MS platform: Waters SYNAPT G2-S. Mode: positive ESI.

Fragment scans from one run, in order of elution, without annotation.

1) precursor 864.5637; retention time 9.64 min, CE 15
86.0970 (643),
617.3223 (427),
754.8720 (402),
784.5724 (406),
798.4014 (999),
828.4064 (354),
832.8042 (354),
843.2197 (490),
852.8104 (675),
854.9485 (404)

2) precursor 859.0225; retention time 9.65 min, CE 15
69.0363 (548),
137.9763 (363),
782.2599 (444),
788.9558 (353),
803.6940 (612),
811.8964 (505),
821.5450 (332),
821.6281 (346),
837.0627 (999),
840.2361 (429)

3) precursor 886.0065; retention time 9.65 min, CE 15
169.0005 (999),
180.0567 (777),
495.8286 (760),
635.8318 (629),
738.3735 (786),
782.9842 (473),
867.5806 (447),
867.9561 (803),
882.5338 (507),
883.2351 (629)

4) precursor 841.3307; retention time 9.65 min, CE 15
129.1033 (979),
611.9392 (580),
768.0882 (616),
770.3951 (575),
806.4498 (624),
832.2009 (896),
836.0054 (999),
837.8709 (925),
838.2219 (731),
838.9053 (810)

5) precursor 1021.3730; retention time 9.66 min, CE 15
796.7768 (456),
826.2394 (801),
920.6743 (467),
970.3145 (443),
979.5892 (759),
990.3548 (999),
1004.9973 (422),
1009.7315 (420),
1015.4096 (426),
1021.3837 (717)

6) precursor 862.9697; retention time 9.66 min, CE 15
600.8459 (355),
677.3764 (400),
735.1657 (469),
773.9142 (420),
797.8349 (363),
802.7609 (550),
813.7881 (654),
814.2412 (413),
832.2938 (374),
861.2556 (999)

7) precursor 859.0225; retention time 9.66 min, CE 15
615.8880 (839),
635.7408 (515),
714.7676 (687),
750.8405 (561),
788.1171 (999),
809.7996 (634),
823.2930 (863),
831.4258 (531),
835.6313 (508),
856.4104 (584)

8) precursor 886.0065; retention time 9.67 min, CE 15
264.9270 (699),
290.7519 (909),
463.7955 (682),
684.1339 (699),
735.1661 (937),
758.2249 (720),
821.2209 (999),
874.1061 (685),
874.2426 (968),
875.0114 (703)

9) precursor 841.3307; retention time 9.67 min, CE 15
120.0812 (539),
129.1027 (999),
136.0768 (518),
717.4311 (650),
754.6399 (572),
777.4082 (590),
791.6964 (792),
810.9424 (683),
829.5344 (575),
838.9329 (778)

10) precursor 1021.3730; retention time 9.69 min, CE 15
746.0549 (675),
784.5851 (982),
847.7728 (999),
864.0459 (557),
882.9545 (456),
939.9879 (438),
942.1725 (505),
1008.7105 (523),
1019.2209 (620),
1019.4489 (450)

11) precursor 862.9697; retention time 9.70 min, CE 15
120.0820 (624),
697.4031 (629),
783.0714 (638),
795.0148 (986),
798.9131 (629),
812.4186 (597),
813.9143 (701),
817.4138 (999),
847.4451 (842),
851.2009 (727)

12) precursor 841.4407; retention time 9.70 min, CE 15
783.7629 (413),
798.7686 (514),
799.5630 (365),
801.9750 (579),
803.8909 (799),
804.5467 (457),
817.6840 (473),
820.7292 (999),
822.5314 (865),
839.5736 (502)
